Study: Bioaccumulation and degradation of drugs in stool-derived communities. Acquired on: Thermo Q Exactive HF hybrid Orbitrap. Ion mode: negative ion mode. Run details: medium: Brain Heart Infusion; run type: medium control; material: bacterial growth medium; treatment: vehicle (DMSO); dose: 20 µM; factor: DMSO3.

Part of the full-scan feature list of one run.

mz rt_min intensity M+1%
184.043 1.58 2.3e5 -
252.948 1.58 2.1e5 -
357.080 1.58 1.6e5 -
381.116 1.58 1.2e5 -
215.103 1.59 7.4e5 -
302.092 1.59 1.9e5 -
315.028 1.59 1.3e5 -
362.149 1.60 4.9e5 25
431.161 1.60 1.5e5 -
155.046 1.60 1.5e5 -
68.995 1.61 1.2e6 -
236.056 1.61 6.2e5 12
268.105 1.61 4.5e5 -
112.963 1.61 3.7e5 -
389.168 1.61 3.5e5 -
181.017 1.61 2.7e5 -
253.093 1.61 2.6e5 -
147.026 1.61 2.5e5 -
261.079 1.61 2.3e5 -
187.022 1.61 2.2e5 -
159.007 1.61 2.0e5 -
383.144 1.61 1.7e5 -
403.172 1.61 1.6e5 -
112.980 1.61 1.3e5 -
160.061 1.61 9.6e5 -
177.022 1.61 8.5e5 -
188.056 1.61 6.9e5 -
218.960 1.61 6.5e5 -
239.077 1.61 6.5e5 -
440.166 1.61 3.1e5 -
191.001 1.61 3.0e5 -
127.000 1.61 2.9e5 -
478.186 1.61 2.5e5 -
246.067 1.61 2.4e5 -
314.136 1.61 2.3e5 -
80.964 1.61 1.9e5 -
347.146 1.61 1.9e5 -
189.040 1.61 1.7e5 -
522.177 1.61 1.7e5 -
174.023 1.61 1.7e5 -
460.230 1.61 1.6e5 -
286.061 1.61 1.5e5 -
139.006 1.61 1.5e5 -
348.076 1.61 1.4e5 -
437.124 1.61 1.2e5 -
247.063 1.62 1.0e6 -
254.089 1.62 9.4e5 -
101.024 1.62 7.7e5 -
393.134 1.62 7.3e5 18
372.160 1.62 3.8e5 -
170.023 1.62 3.6e5 -
410.134 1.62 2.1e5 -
292.997 1.62 1.8e5 -
415.081 1.62 1.4e5 -
136.047 1.62 1.3e5 -
201.957 1.62 1.2e5 -
61.987 1.63 9.0e5 -
180.052 1.63 4.6e5 -
222.063 1.63 3.8e5 -
446.214 1.63 2.1e5 -
235.926 1.63 2.0e5 -
263.104 1.63 1.8e5 -
134.484 1.63 1.6e5 -
183.077 1.63 1.6e5 -
294.120 1.63 1.4e5 -
621.326 1.63 1.3e5 -
359.136 1.63 1.2e5 -
277.096 1.63 1.0e6 14
325.081 1.63 5.9e5 15
376.174 1.63 3.5e5 -
233.028 1.63 3.4e5 -
614.287 1.63 2.6e5 -
145.031 1.63 1.6e5 -
461.087 1.63 1.6e5 -
129.019 1.64 6.8e5 -
60.280 1.64 6.5e5 -
60.279 1.64 6.1e5 -
469.230 1.64 6.1e5 25
285.055 1.64 4.2e5 -
197.042 1.64 3.4e5 -
341.043 1.64 3.2e5 -
779.293 1.64 2.2e5 -
305.023 1.64 1.8e5 -
271.021 1.64 1.7e5 -
120.811 1.64 1.6e5 -
382.048 1.64 1.5e5 -
120.814 1.64 1.4e5 -
653.353 1.64 1.3e5 -
60.530 1.64 1.2e5 -
197.129 1.65 1.2e6 14
140.035 1.65 4.5e5 -
107.035 1.65 3.0e5 -
374.172 1.65 2.9e5 -
419.150 1.65 2.2e5 -
313.131 1.65 2.1e5 -
339.096 1.65 1.9e5 -
172.020 1.65 1.6e5 -
208.028 1.65 1.4e5 -
402.188 1.65 1.4e5 -
242.117 1.65 5.5e5 -
